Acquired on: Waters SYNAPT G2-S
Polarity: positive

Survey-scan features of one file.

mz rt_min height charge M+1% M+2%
749.0788 10.72 4.7e3 - - -
728.6677 10.72 4.6e3 - - -
741.6619 10.72 4.5e3 - - -
708.7800 10.72 4.4e3 - - -
755.4689 10.72 4.4e3 - - -
728.4683 10.78 8.0e3 - - -
777.5033 10.78 5.1e3 - - -
712.0427 10.78 4.0e3 - - -
809.5281 10.78 3.7e3 - - -
736.4828 10.86 7.7e3 - - -
719.4632 10.86 7.4e3 - - -
729.4689 10.86 7.3e3 - - -
699.4399 10.86 7.3e3 - - -
689.4533 10.86 5.5e3 - - -
693.4376 10.92 6.4e3 2 59 -
803.5182 10.92 5.8e3 - - -
732.4670 10.92 5.6e3 - - -
761.0885 10.92 5.3e3 - - -
720.6544 10.92 5.2e3 - - -
673.4196 10.92 5.1e3 - - -
757.6842 10.92 4.9e3 - - -
726.2885 10.92 4.5e3 - - -
675.0907 10.92 4.2e3 - - -
644.4093 10.92 4.1e3 - - -
728.4761 11.00 4.5e3 - - -
710.6571 11.00 4.4e3 - - -
751.2919 11.00 4.1e3 - - -
682.9411 11.00 3.9e3 - - -
778.2990 11.00 3.8e3 - - -
748.8822 11.00 3.6e3 - - -
734.4788 11.06 5.8e3 - - -
721.4722 11.06 4.6e3 - - -
740.0764 11.06 4.1e3 - - -
660.4140 11.06 3.7e3 - - -
742.4794 11.14 7.4e3 - - -
709.4524 11.14 7.2e3 - - -
714.4582 11.14 6.9e3 - - -
658.4171 11.14 5.0e3 - - -
760.2960 11.14 4.7e3 - - -
703.6098 11.14 4.6e3 - - -
